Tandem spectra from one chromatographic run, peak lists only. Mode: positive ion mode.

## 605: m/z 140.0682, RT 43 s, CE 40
mz|RelativeIntensity (%)
63.947|50.3
116.966|61.6
125.023|100.0
130.982|82.8

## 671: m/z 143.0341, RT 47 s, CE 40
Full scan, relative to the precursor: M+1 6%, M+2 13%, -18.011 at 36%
mz|RelativeIntensity (%)
58.162|9.9
62.349|12.8
74.750|9.2
84.960|100.0
102.970|13.1
125.435|9.1
143.034|29.1

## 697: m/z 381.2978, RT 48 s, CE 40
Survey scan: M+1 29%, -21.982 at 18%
mz|RelativeIntensity (%)
53.927|5.7
62.983|5.4
96.096|5.9
174.796|6.3
196.791|6.2
215.781|12.2
215.806|55.6
229.274|6.2
300.978|15.4
381.301|100.0

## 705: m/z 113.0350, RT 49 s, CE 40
mz|RelativeIntensity (%)
52.377|61.3
54.114|64.5
59.885|68.8
62.380|100.0

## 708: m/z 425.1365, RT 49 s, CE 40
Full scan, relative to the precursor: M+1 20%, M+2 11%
mz|RelativeIntensity (%)
83.066|11.2
127.978|9.3
190.874|13.6
208.883|22.2
216.751|83.3
249.993|12.4
264.869|14.4
300.955|20.2
425.138|100.0

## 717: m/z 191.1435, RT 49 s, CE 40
mz|RelativeIntensity (%)
55.935|34.9
72.938|30.9
83.930|24.4
90.948|32.5
102.948|24.7
105.935|52.4
114.984|36.3
130.979|72.5
132.959|23.5
145.967|61.8
148.076|100.0
148.990|29.0
149.961|58.1
162.969|22.9
163.977|47.2
167.972|27.2
176.984|36.5
177.957|99.8

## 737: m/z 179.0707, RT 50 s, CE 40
mz|RelativeIntensity (%)
74.953|9.8
84.960|8.7
90.948|16.9
102.969|14.7
103.940|5.0
104.964|6.5
104.985|9.0
105.070|4.2
118.943|17.9
119.049|6.4
132.979|100.0
133.065|5.3
136.953|17.0
147.044|9.9
150.990|30.6
152.107|6.9
161.060|9.1

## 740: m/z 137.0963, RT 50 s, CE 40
mz|RelativeIntensity (%)
60.939|79.0
77.942|22.8
87.013|16.3
90.948|25.0
93.936|44.8
94.944|27.1
106.944|100.0
108.959|18.9

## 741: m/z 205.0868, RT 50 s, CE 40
mz|RelativeIntensity (%)
58.066|100.0
177.957|4.8
190.997|4.8
191.972|4.5

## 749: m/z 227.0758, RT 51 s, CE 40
mz|RelativeIntensity (%)
55.935|34.5
90.977|9.3
130.982|11.4
144.997|14.8
167.070|7.5
168.925|6.7
169.933|6.2
183.912|100.0
185.029|13.2
185.928|6.7
186.936|5.4
187.045|5.1
196.921|6.3
201.923|50.1
203.939|12.3
209.928|9.5
213.923|11.0
219.933|12.8

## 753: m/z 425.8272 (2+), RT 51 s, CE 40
mz|RelativeIntensity (%)
62.383|11.9
67.561|9.9
76.242|10.1
130.424|9.9
194.390|10.9
208.884|17.4
216.125|100.0
259.626|12.2
264.874|34.0
300.952|23.6
304.624|13.7
411.810|26.5
750.828|13.9

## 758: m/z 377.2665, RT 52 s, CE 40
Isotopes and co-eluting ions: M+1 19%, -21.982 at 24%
mz|RelativeIntensity (%)
106.885|5.2
217.015|6.3
220.074|28.0
300.944|7.7
320.356|6.1
377.268|100.0

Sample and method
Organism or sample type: Triticum aestivum
Acquired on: Thermo Q Exactive HF-X Orbitrap
Sample: method: positive polarity, C18; material: grain; strain: Zhoumai 22; extract: 80% methanol; chromatography: Reversed phase; Thermo Hypersil GOLD C18 (100 x 2.1mm, 1.9um); cultivar: ZM22
Title: Comparative untargeted metabolomics analysis the wheat grains in cultivars zhengmai 7698 and zhoumai 22
